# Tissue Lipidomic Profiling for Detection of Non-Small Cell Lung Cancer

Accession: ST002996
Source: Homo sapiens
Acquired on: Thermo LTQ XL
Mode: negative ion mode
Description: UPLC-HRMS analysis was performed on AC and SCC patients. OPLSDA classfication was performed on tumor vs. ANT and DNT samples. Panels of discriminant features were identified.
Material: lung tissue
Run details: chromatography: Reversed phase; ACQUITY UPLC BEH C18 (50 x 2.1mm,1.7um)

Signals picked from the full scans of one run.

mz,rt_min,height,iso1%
499.0973,16.26,4.5e4,-
421.0355,16.28,5.9e4,-
163.0251,16.30,1.6e5,-
327.0714,16.30,4.2e4,-
213.0412,16.30,4.2e4,-
275.0400,16.32,4.8e4,-
131.0352,16.34,1.1e5,-
112.0027,16.34,4.4e4,-
145.0505,16.36,1.1e5,-
212.0570,16.36,6.3e4,-
777.1615,16.36,6.2e4,-
164.9264,16.36,5.4e4,-
423.3272,16.36,4.9e4,-
545.0716,16.36,4.7e4,-
475.2555,16.36,4.5e4,-
172.9404,16.38,5.7e4,-
666.0605,16.38,5.5e4,-
404.0773,16.38,4.3e4,-
200.0458,16.38,4.3e4,-
188.8868,16.40,6.5e4,-
158.8920,16.40,6.0e4,-
145.0859,16.40,5.1e4,-
177.0399,16.40,4.8e4,-
250.0444,16.40,4.6e4,-
321.2107,16.40,4.3e4,-
212.9103,16.41,8.8e4,-
122.0347,16.43,1.8e5,-
143.0350,16.43,8.7e4,-
187.8880,16.43,6.5e4,-
203.9403,16.43,5.6e4,-
158.0713,16.43,5.1e4,-
352.7077,16.43,4.9e4,-
168.9885,16.43,4.6e4,-
163.0390,16.43,4.4e4,-
249.9636,16.45,6.0e4,-
126.0184,16.45,5.7e4,-
317.0506,16.45,5.2e4,-
529.0345,16.45,5.2e4,-
136.0392,16.45,4.6e4,-
299.2592,16.45,4.3e4,-
115.0387,16.47,6.9e4,-
273.0607,16.47,5.6e4,-
161.8846,16.47,4.7e4,-
124.0027,16.47,4.6e4,-
195.8546,16.47,4.3e4,-
202.0615,16.49,5.3e4,-
361.0568,16.49,5.2e4,-
212.9872,16.51,5.6e4,-
175.0614,16.53,5.0e4,-
788.5451,16.53,4.8e4,-
179.0453,16.53,4.7e4,-
499.0976,16.53,4.3e4,-
193.0510,16.53,4.2e4,-
163.0251,16.55,1.7e5,-
131.0351,16.55,1.1e5,-
236.0285,16.55,7.0e4,-
724.9105,16.55,6.0e4,-
507.1118,16.55,5.6e4,-
219.0517,16.55,5.5e4,-
132.8666,16.55,5.2e4,-
205.0511,16.55,5.0e4,-
191.0454,16.55,4.9e4,-
127.0371,16.55,4.7e4,-
145.0507,16.57,9.9e4,-
255.2327,16.57,5.2e4,-
235.9257,16.57,4.9e4,-
303.2330,16.57,4.3e4,-
174.8281,16.59,1.2e5,-
246.8522,16.61,5.7e4,-
139.0501,16.61,5.5e4,-
295.2279,16.61,5.0e4,-
181.0855,16.61,4.7e4,-
144.9907,16.63,6.3e4,-
355.0861,16.63,6.0e4,-
264.9344,16.63,5.1e4,-
353.2004,16.63,4.9e4,-
126.0297,16.63,4.3e4,-
125.0344,16.65,5.6e4,-
126.8989,16.65,5.2e4,-
118.0285,16.67,5.8e4,-
222.8777,16.67,5.3e4,-
512.9903,16.67,5.0e4,-
140.0341,16.67,4.6e4,-
515.9898,16.69,5.6e4,-
130.0497,16.69,5.2e4,-
175.0503,16.69,4.7e4,-
280.9830,16.70,5.5e4,-
166.0401,16.72,4.4e4,-
255.0721,16.74,5.7e4,-
752.2168,16.74,4.8e4,-
169.0145,16.76,4.4e4,-
164.9264,16.78,5.4e4,-
277.0701,16.78,4.5e4,-
201.0411,16.80,5.8e4,-
157.0397,16.80,5.4e4,-
145.0497,16.82,6.9e4,-
187.0504,16.82,4.8e4,-
545.0712,16.82,4.3e4,-
119.0336,16.84,1.1e5,-
223.1335,16.84,5.4e4,-
354.7047,16.84,4.8e4,-
139.0058,16.86,2.7e5,-
278.0395,16.86,5.9e4,-
517.9901,16.86,4.7e4,-
143.0351,16.88,8.5e4,-
158.0713,16.88,5.6e4,-
170.0714,16.88,4.4e4,-
175.0504,16.90,4.9e4,-
143.0702,16.92,7.0e4,-
250.0444,16.92,5.3e4,-
222.8778,16.92,4.9e4,-
308.9515,16.94,5.4e4,-
161.8846,16.94,4.9e4,-
137.0232,16.96,1.9e5,15
112.9884,16.96,1.0e5,-
185.9680,16.96,4.7e4,-
432.1444,16.96,4.6e4,-
305.9518,16.96,4.2e4,-
309.1741,16.98,5.6e4,-
112.9978,16.98,5.5e4,-
176.0343,16.98,4.4e4,-
102.9554,17.00,1.0e5,-
131.0350,17.00,8.9e4,-
201.0769,17.00,4.9e4,-
158.8921,17.01,7.1e4,-
736.1377,17.01,6.1e4,-
181.0622,17.03,1.3e5,-
296.8902,17.03,4.3e4,-
275.9942,17.05,7.7e4,-
465.9744,17.05,6.2e4,-
283.1915,17.05,5.0e4,-
409.0836,17.05,4.9e4,-
462.0639,17.05,4.9e4,-
184.8628,17.07,5.7e4,-
112.0026,17.07,5.3e4,-
788.5460,17.07,4.6e4,-
136.0392,17.07,4.4e4,-
455.1352,17.09,6.3e4,-
451.0188,17.09,5.1e4,-
548.1495,17.09,5.0e4,-
180.0294,17.09,5.0e4,-
317.0502,17.09,4.5e4,-
131.0345,17.11,6.5e4,-
221.0462,17.11,5.8e4,-
227.1283,17.11,4.4e4,-
248.0576,17.13,6.6e4,-
212.9871,17.13,5.0e4,-
204.0296,17.15,7.1e4,-
399.0675,17.15,5.1e4,-
280.9830,17.15,4.9e4,-
278.0395,17.15,4.5e4,-
545.0710,17.17,5.2e4,-
223.1335,17.17,5.0e4,-
189.0297,17.17,4.5e4,-
171.8333,17.19,4.5e4,-
361.0567,17.21,6.6e4,-
197.0817,17.21,4.3e4,-
151.0389,17.21,4.3e4,-
472.0931,17.21,4.2e4,-
101.0230,17.23,1.3e5,-
145.0508,17.23,9.9e4,-
144.9907,17.23,6.2e4,-
355.0860,17.23,5.2e4,-
193.0346,17.23,4.9e4,-
260.9833,17.23,4.4e4,-
163.0391,17.23,4.4e4,-
145.0859,17.23,4.3e4,-
532.1774,17.25,6.3e4,-
405.0804,17.25,5.9e4,-
472.0787,17.25,4.6e4,-
184.8889,17.27,6.0e4,-
648.9146,17.27,4.2e4,-
248.8492,17.29,5.2e4,-
752.2173,17.30,5.2e4,-
181.0850,17.30,4.6e4,-
168.0558,17.30,4.6e4,-
666.0605,17.30,4.3e4,-
112.0027,17.32,6.0e4,-
127.0364,17.32,5.6e4,-
157.0397,17.32,5.0e4,-
131.0350,17.34,8.0e4,-
186.0665,17.34,5.0e4,-
974.9775,17.34,4.3e4,-
137.0344,17.36,1.3e5,-
224.0570,17.36,6.4e4,-
467.0548,17.36,5.5e4,-
222.8778,17.36,5.0e4,-
159.0190,17.36,4.6e4,-
353.9552,17.36,4.5e4,-
236.0286,17.36,4.5e4,-
127.0387,17.36,4.4e4,-
102.9554,17.38,9.7e4,-
250.1446,17.38,5.6e4,-
788.5465,17.38,5.3e4,-
197.8515,17.38,5.2e4,-
462.0640,17.38,4.8e4,-
110.0234,17.38,4.6e4,-
305.9519,17.38,4.4e4,-
221.0818,17.38,4.3e4,-
539.1378,17.38,4.2e4,-
152.9771,17.40,5.3e4,-
246.8524,17.40,4.8e4,-
374.9069,17.40,4.5e4,-
179.0704,17.40,4.3e4,-
235.9257,17.40,4.3e4,-
607.2649,17.42,6.0e4,-
571.0193,17.42,5.7e4,-
228.9025,17.42,4.4e4,-
100.9322,17.46,1.6e5,-
819.2005,17.46,5.5e4,-
459.0598,17.46,5.5e4,-
153.0294,17.46,5.5e4,-
255.9292,17.46,5.4e4,-
185.9680,17.46,5.1e4,-
174.0663,17.46,4.5e4,-
736.1372,17.48,5.4e4,-
248.0575,17.48,4.9e4,-
139.0058,17.50,2.8e5,-
143.0352,17.50,7.4e4,-
455.1352,17.50,6.6e4,-
215.9933,17.50,5.7e4,-
181.0978,17.50,4.3e4,-
130.0497,17.52,7.1e4,-
475.2553,17.52,6.0e4,-
111.0074,17.52,4.4e4,-
191.0453,17.54,4.7e4,-
119.0335,17.56,8.6e4,-
423.0336,17.56,6.8e4,-
294.1791,17.58,5.2e4,-
118.0285,17.58,5.1e4,-
215.8373,17.58,4.9e4,-
752.2174,17.58,4.6e4,-
184.0785,17.58,4.5e4,-
119.0336,17.59,8.0e4,-
194.0464,17.59,5.9e4,-
537.1078,17.59,4.3e4,-
230.9313,17.59,4.2e4,-
203.9403,17.61,9.2e4,-
417.1251,17.61,4.7e4,-
173.8304,17.61,4.4e4,-
127.0136,17.61,4.3e4,-
181.0792,17.63,1.8e5,-
100.9322,17.63,1.7e5,-
521.0941,17.63,5.8e4,-
236.9298,17.63,5.7e4,-
204.0295,17.63,4.9e4,-
196.0618,17.63,4.5e4,-
112.9880,17.65,9.4e4,-
293.0493,17.65,4.8e4,-
299.2592,17.65,4.7e4,-
147.0299,17.65,4.5e4,-
278.0392,17.65,4.5e4,-
455.0759,17.65,4.3e4,-
455.0690,17.67,7.5e4,-
233.9302,17.67,4.6e4,-
161.0095,17.67,4.5e4,-
150.0186,17.69,5.3e4,-
272.1069,17.69,4.9e4,-
648.9144,17.69,4.8e4,-
144.9223,17.69,4.3e4,-
539.1385,17.71,5.2e4,-
139.0137,17.71,5.1e4,-
271.9569,17.71,4.9e4,-
145.0858,17.71,4.8e4,-
189.0761,17.71,4.5e4,-
607.2644,17.71,4.3e4,-
157.0859,17.73,5.8e4,-
236.1051,17.73,5.6e4,-
162.0663,17.73,5.5e4,-
201.1127,17.73,4.3e4,-
178.8875,17.73,4.2e4,-
174.8283,17.75,1.4e5,-
181.0600,17.75,9.0e4,-
387.0888,17.75,7.6e4,-
126.8990,17.75,6.3e4,-
139.0058,17.81,3.1e5,-
101.0230,17.81,1.1e5,-
112.9979,17.81,4.8e4,-
246.8523,17.81,4.7e4,-
463.0447,17.83,5.8e4,-
177.8591,17.83,5.8e4,-
472.0924,17.83,4.7e4,-
369.1209,17.83,4.3e4,-
512.9906,17.88,5.1e4,-
405.0804,17.92,5.5e4,-
